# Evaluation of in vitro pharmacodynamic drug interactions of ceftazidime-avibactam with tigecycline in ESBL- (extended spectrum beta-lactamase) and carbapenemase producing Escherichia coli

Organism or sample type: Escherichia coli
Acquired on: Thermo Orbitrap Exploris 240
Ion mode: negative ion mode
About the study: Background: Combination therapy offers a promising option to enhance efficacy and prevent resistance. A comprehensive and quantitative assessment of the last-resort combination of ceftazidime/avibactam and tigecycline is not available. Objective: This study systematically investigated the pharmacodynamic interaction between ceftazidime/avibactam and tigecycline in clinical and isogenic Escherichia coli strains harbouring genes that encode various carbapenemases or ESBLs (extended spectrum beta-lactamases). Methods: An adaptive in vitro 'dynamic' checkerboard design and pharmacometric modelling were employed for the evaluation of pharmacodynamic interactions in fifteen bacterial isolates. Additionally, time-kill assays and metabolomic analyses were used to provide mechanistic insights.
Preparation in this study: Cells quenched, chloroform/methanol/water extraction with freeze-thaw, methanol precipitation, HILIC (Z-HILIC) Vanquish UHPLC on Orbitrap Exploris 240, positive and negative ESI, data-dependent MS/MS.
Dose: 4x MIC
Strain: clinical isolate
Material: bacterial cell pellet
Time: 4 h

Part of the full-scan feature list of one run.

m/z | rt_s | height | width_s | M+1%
89.0245 | 968 | 4.5e5 | 6 | -
61.0182 | 969 | 1.8e6 | 2 | -
194.9061 | 972 | 1.9e6 | 33 | -
61.0182 | 972 | 1.9e6 | 3 | -
73.0296 | 972 | 4.4e5 | 10 | -
89.0245 | 973 | 4.5e5 | 8 | -
61.0182 | 974 | 1.8e6 | 3 | -
121.0297 | 974 | 1.3e5 | 273 | -
61.0182 | 975 | 1.9e6 | 6 | -
230.5300 | 977 | 9.0e4 | 9 | 15
73.0296 | 979 | 4.2e5 | 4 | -
252.9789 | 979 | 1.8e5 | 154 | -
133.0145 | 980 | 1.8e6 | 22 | -
210.9319 | 980 | 3.7e5 | 212 | -
208.9349 | 981 | 9.5e5 | 211 | -
68.0143 | 982 | 1.5e5 | 150 | -
73.0296 | 982 | 4.4e5 | 11 | -
535.0850 | 983 | 1.5e5 | 21 | 40
106.0412 | 984 | 3.6e5 | 4 | 4
65.0146 | 984 | 2.8e5 | 20 | -
89.0245 | 984 | 4.3e5 | 6 | -
91.0303 | 984 | 1.1e5 | 23 | -
61.0182 | 986 | 1.9e6 | 3 | -
134.8951 | 986 | 2.7e5 | 3 | -
61.0182 | 987 | 1.9e6 | 3 | -
209.9344 | 988 | 1.0e5 | 152 | -
60.0174 | 988 | 2.4e6 | 5 | 2
134.8949 | 988 | 2.8e5 | 4 | -
328.9594 | 988 | 1.1e5 | 155 | -
61.0182 | 991 | 1.8e6 | 3 | -
273.8834 | 991 | 1.5e5 | 95 | -
155.0020 | 991 | 9.0e5 | 38 | -
116.9287 | 991 | 8.2e5 | 9 | -
272.8835 | 991 | 7.2e5 | 109 | -
191.0200 | 991 | 1.4e5 | 84 | -
73.0296 | 992 | 4.6e5 | 3 | -
89.0245 | 992 | 4.1e5 | 5 | -
314.9308 | 992 | 1.6e5 | 148 | -
61.0182 | 993 | 1.7e6 | 4 | -
286.9122 | 993 | 4.6e5 | 171 | -
73.0296 | 996 | 4.2e5 | 3 | -
61.0182 | 997 | 1.9e6 | 10 | -
116.9287 | 997 | 7.8e5 | 11 | -
313.9313 | 997 | 4.1e5 | 209 | -
89.0245 | 997 | 4.0e5 | 4 | -
61.0182 | 998 | 1.8e6 | 3 | -
287.9118 | 998 | 8.1e4 | 144 | 16
155.0020 | 999 | 9.2e5 | 8 | -
68.0143 | 999 | 1.6e5 | 9 | -
61.0182 | 1000 | 1.9e6 | 3 | -
106.0412 | 1000 | 4.0e5 | 8 | -
91.0303 | 1000 | 1.2e5 | 5 | -
61.0182 | 1001 | 1.9e6 | 2 | -
89.0245 | 1002 | 4.1e5 | 11 | -
61.0182 | 1003 | 1.8e6 | 3 | -
173.9578 | 1006 | 1.1e5 | 81 | -
256.9614 | 1007 | 8.3e4 | 140 | -
61.0182 | 1008 | 1.9e6 | 13 | -
106.0412 | 1008 | 5.1e5 | 3 | 4
65.0146 | 1008 | 4.2e5 | 42 | -
68.0143 | 1008 | 1.7e5 | 10 | -
91.0303 | 1008 | 1.2e5 | 16 | -
116.9287 | 1008 | 7.4e5 | 9 | -
350.8612 | 1008 | 1.2e5 | 87 | -
61.0182 | 1009 | 1.8e6 | 3 | -
73.0296 | 1013 | 4.5e5 | 5 | -
156.9911 | 1014 | 2.9e5 | 18 | -
89.0245 | 1016 | 4.0e5 | 5 | -
91.0303 | 1018 | 1.0e5 | 2 | -
116.9287 | 1019 | 7.4e5 | 8 | -
106.0413 | 1019 | 5.0e5 | 4 | -
68.0143 | 1019 | 1.9e5 | 8 | -
60.0174 | 1021 | 2.4e6 | 3 | 2
116.9287 | 1022 | 6.8e5 | 4 | -
165.0196 | 1023 | 2.3e5 | 11 | -
106.0412 | 1024 | 5.8e5 | 3 | -
83.0252 | 1025 | 7.7e5 | 52 | -
60.0174 | 1025 | 2.2e6 | 3 | -
89.0245 | 1028 | 4.5e5 | 17 | -
155.0020 | 1030 | 9.5e5 | 28 | -
61.0182 | 1032 | 1.9e6 | 16 | -
61.0182 | 1033 | 1.8e6 | 4 | -
65.0146 | 1034 | 2.4e5 | 5 | -
173.9578 | 1034 | 1.1e5 | 30 | -
60.0174 | 1034 | 2.4e6 | 2 | -
68.0143 | 1034 | 1.7e5 | 9 | -
288.9092 | 1036 | 2.0e5 | 154 | -
83.0252 | 1037 | 6.4e5 | 6 | -
155.0019 | 1038 | 9.1e5 | 8 | -
166.9840 | 1038 | 2.6e5 | 161 | -
89.0245 | 1038 | 4.0e5 | 3 | -
60.0174 | 1039 | 2.2e6 | 3 | 2
61.0182 | 1039 | 1.8e6 | 3 | -
141.0171 | 1040 | 1.4e6 | 3 | -
119.0172 | 1041 | 2.4e5 | 115 | -
89.0245 | 1042 | 4.1e5 | 3 | -
154.9476 | 1043 | 2.3e5 | 156 | -
61.0182 | 1044 | 1.9e6 | 3 | -
133.0145 | 1044 | 1.0e6 | 32 | -
61.0182 | 1045 | 1.8e6 | 2 | -
106.0412 | 1046 | 5.3e5 | 6 | -
73.0296 | 1046 | 4.8e5 | 16 | -
60.0173 | 1047 | 2.4e6 | 4 | -
156.9911 | 1048 | 2.9e5 | 22 | -
391.9091 | 1048 | 9.3e4 | 130 | -
61.0182 | 1049 | 1.8e6 | 4 | -
60.0173 | 1051 | 2.4e6 | 4 | 2
89.0245 | 1051 | 4.2e5 | 9 | -
172.9582 | 1053 | 1.2e6 | 135 | -
173.9578 | 1053 | 1.1e5 | 37 | 21
141.0171 | 1055 | 1.4e6 | 19 | -
89.0245 | 1056 | 4.4e5 | 4 | -
165.0196 | 1056 | 2.4e5 | 46 | -
61.0182 | 1057 | 1.9e6 | 9 | -
60.0173 | 1060 | 2.4e6 | 5 | 2
60.0173 | 1060 | 2.3e6 | 2 | 2
89.0245 | 1062 | 4.3e5 | 6 | -
73.0296 | 1062 | 4.5e5 | 8 | -
232.9249 | 1063 | 3.5e5 | 150 | -
194.9061 | 1064 | 1.9e6 | 9 | -
61.0182 | 1065 | 1.9e6 | 8 | -
73.0296 | 1066 | 4.6e5 | 4 | -
60.0173 | 1067 | 2.4e6 | 2 | 2
146.9662 | 1067 | 3.0e5 | 9 | -
61.0182 | 1068 | 1.8e6 | 3 | -
61.0182 | 1070 | 1.9e6 | 5 | -
89.0245 | 1070 | 4.3e5 | 8 | -
106.0413 | 1070 | 3.3e5 | 4 | -
60.0174 | 1072 | 2.4e6 | 3 | -
194.9061 | 1072 | 1.8e6 | 3 | -
61.0182 | 1074 | 1.9e6 | 4 | -
73.0296 | 1074 | 4.5e5 | 6 | -
65.0146 | 1074 | 3.4e5 | 9 | -
89.0245 | 1075 | 4.0e5 | 11 | -
60.0174 | 1076 | 2.4e6 | 3 | -
73.0296 | 1076 | 4.5e5 | 5 | -
61.0182 | 1077 | 1.9e6 | 6 | -
83.0252 | 1077 | 9.3e5 | 50 | -
73.0296 | 1077 | 4.5e5 | 3 | -
91.0303 | 1077 | 2.1e5 | 18 | -
145.0522 | 1077 | 1.0e5 | 2 | -
106.0412 | 1082 | 9.7e5 | 2 | -
68.0143 | 1082 | 2.4e5 | 55 | -
145.0523 | 1082 | 8.9e4 | 11 | -
155.0020 | 1083 | 9.9e5 | 72 | -
73.0296 | 1087 | 4.9e5 | 8 | -
116.9727 | 1087 | 8.3e4 | 215 | -
73.0296 | 1089 | 5.2e5 | 4 | -
167.8370 | 1089 | 1.9e5 | 7 | -
65.0146 | 1090 | 5.4e5 | 16 | -
73.0296 | 1093 | 5.4e5 | 5 | -
61.0182 | 1095 | 2.0e6 | 4 | -
83.0252 | 1095 | 8.5e5 | 6 | -
167.8369 | 1095 | 3.0e5 | 6 | -
116.9287 | 1096 | 7.1e5 | 57 | -
106.0412 | 1098 | 1.3e6 | 13 | -
83.0252 | 1098 | 9.2e5 | 5 | -
65.0146 | 1098 | 6.6e5 | 15 | -
61.0182 | 1099 | 2.0e6 | 3 | -
145.0522 | 1099 | 1.3e5 | 7 | -
73.0296 | 1102 | 5.4e5 | 6 | -
61.0182 | 1104 | 2.0e6 | 9 | -
116.9287 | 1104 | 8.3e5 | 11 | -
73.0296 | 1104 | 5.7e5 | 4 | -
141.0171 | 1106 | 7.6e5 | 9 | -
107.0446 | 1107 | 9.2e4 | 3 | -
167.8370 | 1109 | 4.6e5 | 17 | -
65.0146 | 1110 | 6.5e5 | 4 | -
171.8321 | 1112 | 2.0e5 | 23 | -
91.0303 | 1112 | 3.6e5 | 9 | -
107.0364 | 1112 | 3.4e5 | 2 | -
124.0518 | 1112 | 2.7e5 | 3 | -
145.0522 | 1112 | 2.4e5 | 2 | 8
130.0412 | 1112 | 1.7e5 | 2 | -
65.9986 | 1112 | 1.4e5 | 3 | -
122.0362 | 1112 | 1.1e5 | 6 | -
110.0361 | 1112 | 1.1e5 | 4 | -
150.0675 | 1112 | 1.0e5 | 7 | -
67.0302 | 1112 | 9.8e4 | 4 | -
61.0182 | 1113 | 2.1e6 | 9 | -
141.0171 | 1113 | 7.3e5 | 2 | -
73.0296 | 1113 | 6.3e5 | 11 | -
109.0409 | 1113 | 4.4e5 | 10 | -
134.8949 | 1113 | 2.7e5 | 39 | -
92.0255 | 1113 | 2.3e5 | 2 | -
94.9807 | 1113 | 2.2e5 | 130 | -
132.0569 | 1113 | 2.1e5 | 2 | -
131.0364 | 1113 | 1.3e5 | 2 | -
136.0518 | 1113 | 1.3e5 | 3 | -
66.0098 | 1113 | 1.2e5 | 3 | -
133.0521 | 1113 | 1.2e5 | 2 | -
90.0099 | 1113 | 8.6e4 | 4 | -
167.8369 | 1113 | 4.9e5 | 5 | -
196.9048 | 1113 | 8.4e4 | 42 | -
198.0787 | 1115 | 1.1e5 | 7 | -
183.0679 | 1115 | 8.6e4 | 3 | -
107.0365 | 1118 | 3.2e5 | 2 | -
145.0522 | 1118 | 1.9e5 | 2 | -
157.0522 | 1118 | 1.5e5 | 9 | -
118.0413 | 1118 | 1.2e5 | 5 | -
